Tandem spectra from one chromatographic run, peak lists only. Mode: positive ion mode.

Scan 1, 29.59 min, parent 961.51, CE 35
main peaks: 761.47 | other peaks: 360.10	471.07	560.39	565.36	659.39	701.39	744.55	846.28	847.10	879.47	885.81	890.08	917.13	923.07	925.00	926.56	942.70	943.45	944.39

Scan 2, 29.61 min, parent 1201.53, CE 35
main peaks: 1165.36	1182.88	1183.63 | other peaks: 625.30	696.41	712.40	730.24	765.38	783.52	797.53	828.67	829.57	882.46	900.19	957.54	958.47	959.30	983.57	999.38	1001.44	1006.93	1043.50	1068.73	1087.61	1139.46	1141.54	1154.88	1155.92	1156.71	1157.49	1158.86	1161.63	1166.35	1170.14	1172.80	1173.71

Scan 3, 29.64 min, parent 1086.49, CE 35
main peaks: 717.31	828.58	1068.41 | other peaks: 530.21	540.25	557.28	609.58	699.60	781.51	846.55	957.60	970.53	971.66	989.32	995.44	1014.14	1022.41	1025.40	1026.37	1031.62	1037.01	1039.85	1041.90	1042.67	1047.67	1048.94	1050.19	1052.95	1053.68	1054.67	1057.88	1058.82	1065.40	1066.99	1067.63	1069.65

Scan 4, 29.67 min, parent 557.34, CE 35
main peaks: 175.13	270.01	513.23	538.74	539.47	540.34 | other peaks: 187.15	252.23	255.09	288.21	302.24	311.21	328.26	329.32	337.27	355.23	365.18	371.28	372.28	383.24	385.28	400.31	460.35	479.42	485.31	495.26	496.20	497.24	505.28	511.11	514.37	521.27	522.35	523.39	527.71	547.88

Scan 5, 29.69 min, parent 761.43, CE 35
main peaks: 360.12	730.97	738.64	742.48	743.38	744.39 | other peaks: 286.14	385.29	391.15	431.27	459.22	542.33	548.53	565.35	586.61	587.36	604.33	646.72	674.49	700.36	701.46	708.57	709.37	715.61	717.38	722.35	724.80	725.64	726.32	727.29	728.97	730.20	731.85	739.63	740.79	752.38

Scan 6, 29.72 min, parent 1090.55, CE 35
main peaks: 761.44	961.49	1071.72	1072.57 | other peaks: 471.11	744.33	1012.37	1017.37	1032.19	1045.41	1048.38	1053.93	1055.64	1059.45	1061.90	1063.42	1070.39	1073.49

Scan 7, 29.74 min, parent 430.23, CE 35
main peaks: 284.16	412.17 | other peaks: 129.09	147.14	155.08	222.14	240.14	256.11	258.12	276.14	301.29	302.21	315.18	316.12	328.77	333.09	335.95	337.01	341.08	342.04	343.19	359.19	384.10	385.47	386.27	387.05	388.92	391.94	394.06	395.00	399.79	402.15	411.40	413.00	420.97	429.98

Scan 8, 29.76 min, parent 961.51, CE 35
main peaks: 761.47	943.65 | other peaks: 360.20	431.35	587.31	659.39	701.51	744.37	846.83	914.68	924.69	925.65	931.14	933.38	942.02	942.82	944.68

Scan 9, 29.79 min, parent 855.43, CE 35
main peaks: 740.45	783.46	836.66	837.47	838.43 | other peaks: 328.27	400.24	612.44	628.28	723.42	727.32	741.09	757.44	766.37	792.91	794.30	795.24	796.76	804.51	808.72	810.30	811.44	816.15	818.58	819.23	820.48	821.37	823.46	824.62	827.56	832.76	833.82	834.96	835.87	840.58	845.05

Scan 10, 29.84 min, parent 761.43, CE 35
main peaks: 360.10	548.31	701.40	725.17	730.92	739.04	742.55	743.52	744.48 | other peaks: 286.37	391.21	431.37	459.39	565.43	569.25	586.60	587.45	646.12	646.82	647.50	674.52	700.43	708.70	709.60	715.64	716.61	717.65	726.29	727.42	732.07	734.11	738.28	739.88	740.85	751.21	752.09

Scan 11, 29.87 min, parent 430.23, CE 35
main peaks: 284.17	302.26	411.40	412.16 | other peaks: 129.15	155.04	222.14	240.15	256.16	258.07	276.15	297.16	301.35	311.16	315.08	315.94	333.23	336.95	341.04	341.97	343.19	359.25	384.27	385.28	386.23	387.11	388.98	393.77	394.48	399.42	401.34	402.24	413.01	420.13	421.08	429.86

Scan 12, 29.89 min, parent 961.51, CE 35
main peaks: 761.46 | other peaks: 360.40	431.20	459.33	548.34	560.37	565.46	587.34	659.44	719.66	744.57	846.60	875.16	901.21	915.56	916.80	921.56	924.87	926.37	928.87	931.18	933.38	934.53	939.41	940.41	942.73	943.57	944.41	946.05

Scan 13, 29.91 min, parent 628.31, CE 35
main peaks: 385.23	400.15	513.44	556.31	609.64	610.37	611.41 | other peaks: 328.07	366.00	368.11	382.39	383.33	481.27	492.05	498.48	499.45	500.37	527.19	530.28	533.98	534.97	539.65	549.41	568.79	582.05	583.53	584.48	589.66	591.88	593.15	594.31	599.70	600.47	607.64	608.95	619.15

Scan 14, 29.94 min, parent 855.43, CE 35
main peaks: 400.20	740.58	783.47	836.67	837.69	838.48 | other peaks: 612.48	718.62	722.87	723.65	727.69	741.59	757.51	766.54	782.57	793.60	795.76	797.23	800.59	803.29	806.68	808.89	809.70	810.60	811.45	816.29	817.14	818.65	819.29	820.28	821.51	824.31	827.32	828.18	833.34	835.21

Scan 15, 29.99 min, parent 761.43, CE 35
main peaks: 360.19	431.17	725.03	730.63	739.04	742.15	742.86	743.62	744.57 | other peaks: 235.15	269.13	286.17	385.23	459.26	471.07	548.48	565.53	569.21	587.39	624.99	645.59	647.09	659.98	701.69	706.79	708.98	715.42	722.69	726.40	727.42	729.50	731.40	738.27	739.83	740.88	751.82

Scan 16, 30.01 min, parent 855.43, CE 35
main peaks: 400.19	612.29	740.51	783.70	836.98	837.96	838.59 | other peaks: 383.26	595.37	611.16	708.40	723.55	741.68	757.56	761.35	766.45	783.05	791.99	795.24	803.43	805.65	807.56	808.62	810.65	818.62	819.56	820.49	821.41	822.68	824.15	825.15	827.44	828.36	833.96	834.93	836.07

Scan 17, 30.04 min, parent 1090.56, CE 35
main peaks: 761.48	1072.58 | other peaks: 548.34	671.18	788.36	838.48	860.72	920.98	961.48	1026.49	1028.46	1030.38	1041.23	1045.88	1049.84	1053.75	1063.47	1065.57	1070.21	1071.15	1071.90	1073.62

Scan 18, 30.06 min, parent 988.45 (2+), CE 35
main peaks: 956.14	956.99	968.80	969.62	970.35	1160.67 | other peaks: 603.44	809.64	818.82	829.46	846.50	851.74	857.42	873.70	883.10	906.28	914.77	915.83	923.57	924.63	934.85	938.25	942.82	946.72	947.81	951.73	952.71	959.86	960.97	971.60	974.64	1161.58	1275.67	1372.46	1373.63	1405.82

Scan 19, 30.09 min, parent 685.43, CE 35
main peaks: 557.53	666.87	667.61 | other peaks: 302.17	366.29	513.61	521.98	539.39	540.61	548.93	556.88	570.38	571.13	571.98	588.84	590.85	591.85	599.18	620.28	625.76	638.97	640.74	641.68	644.79	646.56	648.92	650.27	652.94	653.89	655.16	663.54	664.63	665.91	668.49	675.63	676.32

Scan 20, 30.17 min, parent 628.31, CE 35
main peaks: 385.35	400.14	513.31	556.32	591.89	609.40	610.11	611.17 | other peaks: 302.21	328.09	367.69	383.36	496.23	498.22	500.29	512.24	514.07	530.36	534.00	534.91	539.51	549.21	567.41	568.45	582.17	583.20	584.07	589.85	593.10	594.44	597.47	600.23	607.63	608.46	617.82	618.77

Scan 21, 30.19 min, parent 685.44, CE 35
main peaks: 557.43	666.98	667.81 | other peaks: 252.19	366.15	497.25	522.27	539.43	548.99	556.70	570.99	589.17	590.67	591.84	607.18	610.69	623.23	625.97	639.01	639.94	640.84	641.77	646.53	649.00	649.84	653.20	654.16	655.26	656.02	660.26	664.16	664.89	666.10	668.54	675.65	676.38

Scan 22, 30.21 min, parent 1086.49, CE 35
main peaks: 1067.71	1068.52 | other peaks: 557.51	717.53	772.80	828.59	846.63	873.80	874.97	929.60	957.26	971.69	990.15	1008.50	1018.15	1019.20	1026.68	1027.59	1039.98	1041.50	1042.58	1043.81	1044.97	1047.18	1049.88	1050.60	1051.21	1054.47	1056.37	1057.28	1059.05	1061.52	1065.66	1066.85	1069.76	1072.17

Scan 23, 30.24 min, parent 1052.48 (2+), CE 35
main peaks: 743.53	1015.67	1021.37	1022.52	1025.47	1033.41	1034.27	1361.53 | other peaks: 814.38	915.61	922.46	923.44	937.67	938.83	961.79	963.40	970.06	986.10	989.77	991.23	992.29	1006.90	1011.23	1014.01	1016.56	1019.96	1024.48	1026.46	1028.19	1029.25	1031.31	1034.93	1276.85	1343.30	1429.86	1489.66

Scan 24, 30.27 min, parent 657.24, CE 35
main peaks: 204.11	366.16	620.90	638.21	639.14 | other peaks: 274.09	292.02	520.89	529.60	542.56	543.33	560.93	562.89	563.90	571.52	572.40	582.80	595.12	597.67	610.49	611.13	612.16	612.86	613.92	619.03	622.10	624.56	626.28	627.45	628.61	629.39	636.19	636.95	640.53	647.34	656.96

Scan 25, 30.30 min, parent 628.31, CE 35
main peaks: 385.19	400.32	513.33	556.48	609.44	610.15	611.27 | other peaks: 328.21	367.95	383.18	481.13	498.36	499.31	527.13	530.31	533.95	542.18	549.43	555.71	566.17	568.86	582.03	583.28	584.07	585.06	586.20	589.69	591.26	591.99	593.04	594.50	598.36	600.38	607.96	617.86	618.97

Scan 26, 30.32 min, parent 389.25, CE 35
main peaks: 175.15	345.18	370.35	371.02	371.97 | other peaks: 130.04	147.09	187.07	215.19	225.15	241.13	242.14	275.04	276.14	287.06	295.11	301.03	310.21	318.03	319.12	327.13	328.23	331.07	336.24	341.18	343.12	344.29	345.93	347.00	347.80	350.86	353.13	354.18	357.00	361.06	368.96

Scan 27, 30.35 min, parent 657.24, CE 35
main peaks: 204.19	366.11	639.02 | other peaks: 274.10	292.11	495.30	510.36	521.00	542.15	543.05	562.87	563.78	571.04	584.98	596.23	598.13	599.12	599.90	610.70	611.77	612.92	613.75	618.58	620.21	620.97	626.11	627.74	629.07	634.99	636.91	638.21	640.12	646.06	647.43	648.56	656.85

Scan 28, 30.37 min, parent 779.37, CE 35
main peaks: 664.46	757.10	760.45	761.31	762.37	769.39	770.04 | other peaks: 515.37	551.22	629.04	642.37	649.38	665.30	666.29	684.77	685.68	707.68	716.55	721.39	724.71	726.73	732.34	733.32	734.43	735.40	739.08	742.36	743.18	744.29	747.71	748.81	749.45	751.02	756.12	758.08	770.75

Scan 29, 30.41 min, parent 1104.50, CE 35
main peaks: 717.37	1085.94	1086.55 | other peaks: 540.44	557.40	828.42	846.58	957.40	975.46	1042.45	1060.52	1067.86	1068.68	1069.56	1087.45

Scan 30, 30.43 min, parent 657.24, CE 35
main peaks: 204.10	366.20	638.47	639.17 | other peaks: 274.13	292.08	449.93	499.33	510.62	520.78	527.95	542.81	543.90	550.60	563.01	563.97	567.33	581.14	594.00	595.47	596.86	610.82	612.16	613.14	618.14	619.10	620.98	624.91	626.33	627.16	634.61	637.04	640.99	646.76	647.67	648.53

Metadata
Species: Homo sapiens
Acquired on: Thermo LTQ XL
This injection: method: gel loaded with 175ug_Peptide; treatment: exercise on treadmill; fraction: gel slice 3; material: sweat; chromatography: Reversed phase; Easy-Spray PepMap 50µm x 150µm, 100Å, 2µm
Project: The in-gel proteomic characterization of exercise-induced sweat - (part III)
